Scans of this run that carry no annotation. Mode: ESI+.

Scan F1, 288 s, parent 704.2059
355.069=48|357.070=44|371.105=67|373.098=57
429.085=40|431.087=40|447.123=43|643.291=124
644.293=1000|645.293=76|669.175=46|704.210=181

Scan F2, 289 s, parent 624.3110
215.143=6|216.147=8|223.052=23|224.055=23
225.058=12|244.179=7|271.203=9|272.211=19
273.214=9|279.112=11|280.118=15|281.120=16
335.174=7|336.180=20|337.187=22|338.187=12
399.068=8|434.150=6|436.167=7|454.128=17
455.127=39|456.129=43|510.185=20|511.192=125
512.190=183|567.255=49|568.257=146|624.318=1000

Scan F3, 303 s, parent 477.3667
59.063=1000|195.030=37|195.042=37|399.363=53

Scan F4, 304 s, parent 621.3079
193.047=7|215.146=13|223.051=48|243.176=11
271.208=22|279.115=33|321.031=9|335.177=41
363.176=10|397.071=16|433.153=19|453.122=84
509.182=234|556.255=10|565.245=159|621.305=1000

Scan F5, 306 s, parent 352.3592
59.062=27|69.070=19|111.119=33|142.121=22
146.875=161|148.890=116|232.981=643|250.992=128
270.271=47|292.023=31|293.002=409|311.020=87
335.279=67|335.323=107|352.358=1000

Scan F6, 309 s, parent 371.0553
59.063=379|101.060=24|116.968=416|129.053=73
134.977=31|159.013=22|161.036=19|184.856=24
195.036=590|232.981=85|250.998=37|268.263=108
268.949=77|293.017=65|310.990=67|328.996=48
329.013=117|352.947=22|353.041=50|354.365=116
371.054=1000

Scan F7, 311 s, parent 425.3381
59.063=143|60.066=8|71.091=11|284.281=23
366.378=111|425.340=1000

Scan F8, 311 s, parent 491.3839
59.063=1000|431.174=137|456.346=458|491.391=769

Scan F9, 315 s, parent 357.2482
71.074=21|77.040=37|118.919=154|136.929=78
162.945=311|180.955=68|214.953=25|222.020=169
236.236=172|240.030=52|264.271=95|284.267=141
340.367=46|348.242=610|357.249=1000

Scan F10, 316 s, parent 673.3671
184.074=1000|532.021=227

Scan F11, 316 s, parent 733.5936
184.074=646|675.539=1000|733.594=226

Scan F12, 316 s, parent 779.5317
184.073=79|507.287=31|514.457=79|638.429=98
638.468=103|654.420=21|697.524=627|698.557=36
716.983=22|748.499=34|776.478=57|779.531=1000

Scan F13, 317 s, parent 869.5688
184.073=214|675.541=1000|697.523=38|869.573=161

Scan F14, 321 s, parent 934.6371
415.175=64|471.238=78|527.299=138|563.227=35
581.237=78|583.362=30|619.289=42|637.299=114
639.424=31|675.348=72|693.360=171|731.413=107
749.424=261|787.477=26|805.484=87|843.539=19
861.547=32|899.602=13|917.613=11|934.637=1000

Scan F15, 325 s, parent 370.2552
79.053=7|86.096=27|95.092=7|104.112=38
118.921=51|135.922=14|136.931=39|154.943=12
162.948=214|180.960=81|184.073=23|222.023=68
239.144=8|240.024=19|262.253=165|263.258=24
331.718=27|340.727=18|361.250=190|370.256=1000

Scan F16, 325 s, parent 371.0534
59.063=105|116.968=346|118.922=104|118.987=61
136.932=54|152.987=28|162.947=273|163.959=29
180.956=89|184.070=57|184.854=30|195.037=671
240.035=35|243.132=87|262.253=135|263.257=168
268.274=37|268.947=32|293.004=48|294.993=29
311.010=84|329.000=98|329.016=51|353.039=95
353.055=32|361.755=270|362.243=53|371.054=1000

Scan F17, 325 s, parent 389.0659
116.968=262|134.978=32|195.036=1000|371.053=203
389.064=82

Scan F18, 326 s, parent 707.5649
494.495=47|500.480=48|512.476=39|513.444=68
513.476=10|518.497=49|524.491=67|524.512=132
648.478=96|648.503=317|707.562=1000

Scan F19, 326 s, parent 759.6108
184.074=322|701.558=1000

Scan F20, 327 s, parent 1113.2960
664.457=173|664.482=70|665.478=37|723.540=986
724.529=138|724.564=65|725.552=32|802.476=59
1052.242=31|1052.776=86|1082.295=237|1113.296=1000

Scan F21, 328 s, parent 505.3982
59.063=512|97.100=24|195.036=58|237.084=28
427.011=49|445.367=151|463.379=45|488.326=115
505.400=1000

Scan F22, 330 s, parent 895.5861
184.074=155|701.554=1000

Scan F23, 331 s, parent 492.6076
59.058=31|59.062=34|100.115=44|165.091=171
177.111=89|195.120=93|251.041=300|307.102=47
307.116=245|363.168=1000|366.350=51|370.251=103
383.367=52|419.228=510|429.366=74|429.385=55
447.350=113|475.292=732|475.323=58|475.440=58

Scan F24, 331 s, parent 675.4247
184.073=1000|675.420=712

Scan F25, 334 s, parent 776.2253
184.073=102|185.076=16|207.033=15|223.063=60
266.999=43|281.052=157|285.007=16|297.083=76
341.018=148|355.070=470|359.023=22|371.101=388
389.106=19|415.034=27|429.086=222|445.120=206
503.104=132|519.144=40|593.454=18|723.535=19
741.193=155|776.228=1000

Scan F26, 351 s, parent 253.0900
59.063=404|116.968=666|134.978=53|195.036=1000
253.088=115

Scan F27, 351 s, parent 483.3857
99.030=29|117.036=191|133.090=8|195.043=41
199.118=88|256.998=70|270.271=90|409.345=118
483.389=1000

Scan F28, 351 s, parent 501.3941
117.037=233|315.002=44|341.303=287|397.022=49
409.350=176|427.359=231|442.989=78|483.389=1000
501.387=629

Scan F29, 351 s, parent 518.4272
117.038=163|199.115=32|199.124=35|341.305=337
409.346=174|427.352=33|483.386=1000|501.393=226
501.414=32|518.429=43

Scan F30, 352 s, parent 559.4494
59.063=822|217.024=38|559.451=1000

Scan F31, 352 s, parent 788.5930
184.073=183|594.481=36|603.535=51|730.533=1000
788.597=464

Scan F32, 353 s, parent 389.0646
116.968=243|134.979=38|195.036=1000|371.054=220
389.067=66

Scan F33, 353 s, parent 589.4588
59.063=231|201.040=62|395.073=272|427.015=331
529.065=41|554.377=83|589.461=1000

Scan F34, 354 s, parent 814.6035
184.073=134|756.553=1000|814.608=184

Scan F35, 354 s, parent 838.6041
184.073=134|780.554=1000|838.604=140

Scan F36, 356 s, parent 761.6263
184.073=290|703.572=1000|761.625=132

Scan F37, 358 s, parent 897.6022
184.073=188|703.571=1000|897.597=186

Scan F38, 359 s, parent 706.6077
184.073=1000|185.076=483|186.078=360|187.080=51
688.572=53

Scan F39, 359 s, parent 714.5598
184.073=326|542.490=241|573.487=60|666.481=407
703.573=1000|714.558=151

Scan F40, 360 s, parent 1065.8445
184.073=154|542.492=85|666.482=158|703.573=1000
725.555=792|1065.843=335

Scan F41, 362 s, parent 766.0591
184.073=426|542.492=163|624.513=47|645.483=117
666.483=260|703.573=751|725.555=1000|726.559=141
727.548=88|756.554=49|757.555=108|758.543=38
766.059=217

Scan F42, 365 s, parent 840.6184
184.074=131|782.566=1000|840.618=140

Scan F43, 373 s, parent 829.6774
146.982=31|184.074=140|624.505=91|645.483=124
646.486=899|769.477=100|770.479=1000|771.569=320
829.671=290

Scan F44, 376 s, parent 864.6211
184.075=105|806.567=1000|864.622=120

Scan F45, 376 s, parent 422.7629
86.097=32|125.000=33|163.015=37|295.197=98
367.195=1000|419.257=75|422.760=337

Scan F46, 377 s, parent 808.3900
124.999=37|184.072=1000|185.075=248|186.077=86
805.977=51

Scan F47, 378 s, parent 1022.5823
184.076=44|645.468=47|769.480=58|806.568=160
828.546=1000|828.594=132|1022.584=150

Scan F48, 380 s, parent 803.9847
184.074=563|185.077=42|496.335=32|621.487=233
745.477=195|758.569=276|782.566=1000|783.573=664
784.574=261

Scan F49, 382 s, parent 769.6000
184.074=41|579.533=119|580.537=1000|752.552=66
758.566=177

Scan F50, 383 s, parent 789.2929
184.073=993|185.078=299|478.328=1000|479.337=270
502.271=86|502.298=121|502.326=628|526.326=298
526.343=271|575.501=222|599.507=120|604.554=95
649.409=79|661.420=515|664.239=139|758.568=662
759.566=404|760.588=390|760.630=64|780.544=65
782.554=309|782.584=165|783.540=165|783.570=791
784.556=115|784.584=137|785.586=86|787.012=130

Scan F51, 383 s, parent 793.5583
184.073=1000|185.076=136|608.558=47|621.483=83
650.532=36|652.527=56|745.480=99|758.571=249
759.566=349|760.573=308|761.572=105|780.554=78
781.545=44|782.562=465|783.569=97|784.583=80
785.581=32|786.575=89

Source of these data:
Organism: Homo sapiens
Method: positive mode QTOF
Clinical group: bipolar disorder (type I)
Material: fasted plasma
Dataset: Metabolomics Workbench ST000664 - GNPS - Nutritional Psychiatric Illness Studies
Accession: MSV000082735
